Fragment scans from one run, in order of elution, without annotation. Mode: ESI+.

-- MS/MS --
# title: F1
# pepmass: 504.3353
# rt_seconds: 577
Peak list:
> (95.0859,18%)
> (99.1210,12%)
> (121.1029,11%)
> (124.0853,15%)
> (133.1026,12%)
> (136.0571,11%)
> (143.0878,11%)
> (182.0576,10%)
> (197.0838,100%)
> (198.0844,17%)
> (225.1178,11%)
> (237.1151,28%)
> (245.1180,11%)
> (263.1259,11%)
> (271.2152,10%)
> (279.1640,13%)
> (455.2734,13%)
> (470.2986,11%)
> (471.3579,11%)
> (473.3524,11%)
> (487.3033,34%)
> (489.3661,12%)
> (501.3343,29%)
> (501.3833,34%)
> (502.3399,14%)
> (502.3991,16%)
> (502.4512,12%)
> (504.3404,29%)

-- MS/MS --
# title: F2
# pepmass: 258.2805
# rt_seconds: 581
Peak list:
> (93.0705,12%)
> (187.1060,12%)
> (189.1138,10%)
> (207.1356,12%)
> (212.0976,9%)
> (230.1484,9%)
> (236.1461,20%)
> (256.2696,12%)
> (258.2796,100%)

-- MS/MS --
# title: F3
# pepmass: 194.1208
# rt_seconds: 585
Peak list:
> (79.0550,8%)
> (124.0261,7%)
> (133.0303,5%)
> (135.0441,43%)
> (152.1206,7%)
> (153.0225,7%)
> (181.1080,8%)
> (190.1120,8%)
> (192.1379,6%)
> (194.1186,100%)

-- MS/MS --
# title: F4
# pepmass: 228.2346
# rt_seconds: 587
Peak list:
> (124.0744,4%)
> (129.0934,5%)
> (140.0034,5%)
> (163.1504,8%)
> (228.2359,100%)

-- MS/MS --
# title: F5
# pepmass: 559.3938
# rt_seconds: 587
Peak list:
> (85.0453,5%)
> (120.0816,5%)
> (121.1037,5%)
> (126.1008,3%)
> (135.1207,3%)
> (175.9727,4%)
> (205.0868,4%)
> (207.1368,8%)
> (208.0987,4%)
> (211.1488,3%)
> (215.1637,4%)
> (219.2258,4%)
> (235.1350,5%)
> (243.1814,7%)
> (304.2379,3%)
> (315.2322,4%)
> (319.2266,5%)
> (373.3377,4%)
> (403.3594,3%)
> (441.3297,4%)
> (446.3744,3%)
> (494.3566,3%)
> (525.3864,4%)
> (542.3825,5%)
> (556.4539,4%)
> (557.3793,75%)
> (557.4661,10%)
> (559.3989,100%)

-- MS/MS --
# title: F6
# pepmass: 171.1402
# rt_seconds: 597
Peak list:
> (86.0641,5%)
> (129.0564,10%)
> (130.0551,10%)
> (150.0149,10%)
> (171.1403,100%)

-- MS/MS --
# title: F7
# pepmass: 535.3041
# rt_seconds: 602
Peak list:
> (97.1030,6%)
> (145.0998,7%)
> (165.0926,7%)
> (186.1349,5%)
> (189.1710,6%)
> (204.0438,6%)
> (215.1804,7%)
> (255.1749,6%)
> (277.2175,6%)
> (295.2258,5%)
> (339.2244,6%)
> (341.2517,5%)
> (357.3362,5%)
> (375.3176,8%)
> (388.3479,5%)
> (397.3697,11%)
> (399.2399,5%)
> (399.7815,5%)
> (414.2702,8%)
> (480.3017,5%)
> (497.3207,6%)
> (500.3776,8%)
> (532.3148,7%)
> (532.3615,22%)
> (532.4260,8%)
> (533.3330,7%)
> (533.3853,38%)
> (535.3016,100%)

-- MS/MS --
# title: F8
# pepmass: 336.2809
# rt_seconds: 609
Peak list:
> (75.0406,10%)
> (81.0707,6%)
> (89.0567,12%)
> (93.0558,10%)
> (105.0732,6%)
> (109.0990,6%)
> (131.0019,17%)
> (149.0034,8%)
> (149.1355,16%)
> (181.0747,6%)
> (187.1381,10%)
> (195.1412,16%)
> (196.1427,18%)
> (205.1467,8%)
> (224.1555,13%)
> (231.0922,7%)
> (233.1657,13%)
> (251.1954,5%)
> (295.1754,5%)
> (296.1497,5%)
> (297.2062,5%)
> (299.2204,7%)
> (309.2518,7%)
> (317.2424,7%)
> (333.6990,5%)
> (336.2858,100%)

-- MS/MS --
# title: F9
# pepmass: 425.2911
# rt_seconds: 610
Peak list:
> (93.0689,3%)
> (95.0806,2%)
> (97.0672,3%)
> (111.0543,3%)
> (123.1201,3%)
> (131.0885,2%)
> (135.1183,3%)
> (147.1168,2%)
> (152.1044,2%)
> (156.1171,2%)
> (161.1375,3%)
> (165.0914,22%)
> (166.1017,2%)
> (167.0795,2%)
> (177.0622,2%)
> (177.0975,2%)
> (189.1154,3%)
> (191.1078,4%)
> (223.1934,3%)
> (229.1116,2%)
> (235.2117,3%)
> (257.1489,4%)
> (303.2413,2%)
> (324.1760,2%)
> (339.2532,3%)
> (380.3911,2%)
> (405.3714,2%)
> (425.2901,100%)

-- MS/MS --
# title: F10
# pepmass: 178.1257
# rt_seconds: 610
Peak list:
> (119.0481,21%)
> (131.0049,6%)
> (164.8911,4%)
> (167.0216,5%)
> (178.1239,100%)

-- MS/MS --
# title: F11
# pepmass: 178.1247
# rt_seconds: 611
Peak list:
> (119.0523,15%)
> (134.0610,12%)
> (149.0963,16%)
> (178.1233,100%)

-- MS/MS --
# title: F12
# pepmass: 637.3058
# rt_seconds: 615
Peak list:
> (147.1191,4%)
> (337.0240,14%)
> (338.0267,2%)
> (393.0890,15%)
> (394.0912,2%)
> (469.1202,3%)
> (525.1813,13%)
> (526.1866,2%)
> (581.2437,41%)
> (582.2454,13%)
> (583.2504,3%)
> (637.3050,100%)

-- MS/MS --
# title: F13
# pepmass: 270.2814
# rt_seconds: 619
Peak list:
> (88.0748,13%)
> (119.0850,10%)
> (125.0988,11%)
> (230.2441,9%)
> (251.1487,8%)
> (270.2833,100%)

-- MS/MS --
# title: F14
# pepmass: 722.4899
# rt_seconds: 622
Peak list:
> (184.0755,15%)
> (187.1106,25%)
> (195.1162,5%)
> (284.1628,100%)
> (285.1662,7%)
> (298.2557,5%)
> (305.2440,4%)
> (411.3481,11%)
> (412.3470,4%)
> (579.5331,5%)
> (685.4437,8%)
> (686.4586,4%)
> (719.4590,8%)
> (719.5136,15%)
> (720.4847,7%)
> (720.5831,5%)
> (722.4908,32%)

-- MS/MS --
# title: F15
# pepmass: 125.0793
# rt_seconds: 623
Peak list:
> (78.0333,100%)
> (84.0452,81%)
> (115.9624,92%)
> (122.0286,100%)

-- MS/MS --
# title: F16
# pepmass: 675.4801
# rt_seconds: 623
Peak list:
> (83.1044,5%)
> (111.1165,9%)
> (135.1192,6%)
> (177.1289,5%)
> (203.1751,5%)
> (235.1143,5%)
> (279.2366,7%)
> (295.2241,8%)
> (315.2675,5%)
> (337.0268,5%)
> (347.1833,5%)
> (351.2830,5%)
> (363.2630,5%)
> (497.3461,5%)
> (581.2391,6%)
> (582.2491,5%)
> (584.3066,5%)
> (637.3016,13%)
> (637.3751,7%)
> (638.3030,11%)
> (639.4760,5%)
> (655.4620,5%)
> (656.4549,6%)
> (657.4636,5%)
> (672.4449,26%)
> (672.5671,6%)
> (673.4625,90%)
> (675.4775,100%)

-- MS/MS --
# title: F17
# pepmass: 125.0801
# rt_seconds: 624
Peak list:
> (84.0792,12%)
> (107.0567,10%)
> (108.0456,12%)
> (120.0346,15%)
> (125.0770,100%)

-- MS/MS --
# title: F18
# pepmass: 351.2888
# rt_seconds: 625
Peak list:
> (83.0845,12%)
> (107.0541,9%)
> (119.0868,9%)
> (125.1005,10%)
> (135.1139,7%)
> (199.0273,7%)
> (206.1606,12%)
> (263.0667,11%)
> (276.1797,10%)
> (281.1242,6%)
> (303.2110,9%)
> (314.3083,9%)
> (331.2242,11%)
> (331.9149,7%)
> (333.3109,5%)
> (334.2415,8%)
> (334.7829,9%)
> (335.1847,4%)
> (349.1705,15%)
> (349.2736,28%)
> (351.2916,100%)

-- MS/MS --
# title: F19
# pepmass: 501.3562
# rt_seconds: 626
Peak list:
> (81.0682,40%)
> (99.0820,38%)
> (155.1837,35%)
> (161.1313,52%)
> (166.1362,54%)
> (167.1060,57%)
> (184.0726,49%)
> (219.0643,100%)
> (222.2679,42%)
> (241.0731,42%)
> (244.1027,49%)
> (253.1964,42%)
> (288.2309,37%)
> (297.0519,57%)
> (313.2400,46%)
> (318.1773,37%)
> (328.2424,38%)
> (339.2785,69%)
> (353.3676,46%)
> (389.2963,65%)
> (429.2109,40%)
> (457.3627,91%)
> (464.2901,46%)
> (465.3818,74%)
> (483.3438,83%)
> (485.4071,42%)
> (499.3425,75%)
> (499.3964,43%)

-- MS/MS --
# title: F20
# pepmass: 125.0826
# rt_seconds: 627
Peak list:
> (102.9566,14%)
> (125.0828,100%)

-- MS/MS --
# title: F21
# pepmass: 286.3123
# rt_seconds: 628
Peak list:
> (85.1016,3%)
> (115.0911,2%)
> (126.1374,2%)
> (139.1066,2%)
> (145.9707,2%)
> (161.0975,2%)
> (173.1298,3%)
> (186.1908,4%)
> (187.1109,2%)
> (201.1177,1%)
> (215.0494,2%)
> (218.0405,1%)
> (240.1309,1%)
> (249.2585,2%)
> (258.2523,2%)
> (259.1118,1%)
> (266.2590,1%)
> (267.1138,2%)
> (268.2733,3%)
> (269.2910,2%)
> (284.2963,30%)
> (286.3140,100%)

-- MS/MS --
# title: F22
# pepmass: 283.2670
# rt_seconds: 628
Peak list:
> (85.1033,75%)
> (97.1012,80%)
> (102.0918,48%)
> (109.0986,70%)
> (116.1095,77%)
> (125.0950,52%)
> (128.1081,83%)
> (167.1510,43%)
> (181.1637,48%)
> (193.1804,45%)
> (196.1793,52%)
> (205.1902,35%)
> (209.1933,45%)
> (218.2559,50%)
> (242.1423,60%)
> (260.1342,73%)
> (265.2590,100%)
> (271.1501,80%)
> (281.1331,30%)

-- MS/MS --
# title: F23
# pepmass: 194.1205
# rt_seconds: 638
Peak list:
> (134.0931,13%)
> (135.0448,35%)
> (152.1155,5%)
> (160.0730,8%)
> (194.1199,100%)

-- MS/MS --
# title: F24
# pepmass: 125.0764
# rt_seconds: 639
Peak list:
> (80.0504,56%)
> (115.9642,100%)

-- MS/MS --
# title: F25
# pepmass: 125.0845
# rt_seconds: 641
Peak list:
> (80.0507,28%)
> (85.0530,16%)
> (125.0875,100%)

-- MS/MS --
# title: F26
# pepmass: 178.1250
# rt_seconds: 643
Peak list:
> (91.0533,7%)
> (119.0485,17%)
> (138.1078,25%)
> (152.1222,8%)
> (178.1249,100%)

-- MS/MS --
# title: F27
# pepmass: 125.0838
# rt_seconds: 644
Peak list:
> (78.0331,18%)
> (115.0991,17%)
> (115.9486,14%)
> (116.9735,28%)
> (118.9069,22%)
> (125.0870,100%)

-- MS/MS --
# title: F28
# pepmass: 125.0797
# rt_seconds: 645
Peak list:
> (78.0366,100%)
> (83.0594,52%)
> (108.0441,52%)
> (123.0251,24%)

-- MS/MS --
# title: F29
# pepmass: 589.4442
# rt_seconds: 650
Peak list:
> (116.0713,14%)
> (162.1352,11%)
> (177.1663,12%)
> (195.1207,14%)
> (213.1272,8%)
> (222.2243,8%)
> (235.1389,8%)
> (246.1627,9%)
> (285.9601,10%)
> (299.1926,9%)
> (300.1443,14%)
> (301.1444,13%)
> (445.3033,9%)
> (462.3180,9%)
> (473.3325,9%)
> (543.5018,17%)
> (569.3998,11%)
> (572.4449,9%)
> (573.4433,12%)
> (574.3126,10%)
> (574.4481,11%)
> (574.5193,9%)
> (586.4242,45%)
> (586.5003,12%)
> (587.3292,13%)
> (587.4245,75%)
> (587.5013,9%)
> (589.4396,100%)

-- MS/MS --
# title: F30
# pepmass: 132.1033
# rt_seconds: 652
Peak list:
> (86.0965,100%)
> (87.1004,4%)
> (132.1036,96%)

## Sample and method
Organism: Mus musculus
Acquired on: maXis
Preparation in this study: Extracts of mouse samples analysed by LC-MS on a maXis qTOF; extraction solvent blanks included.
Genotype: Cd8a knockout
Model: MUP-uPA
Project: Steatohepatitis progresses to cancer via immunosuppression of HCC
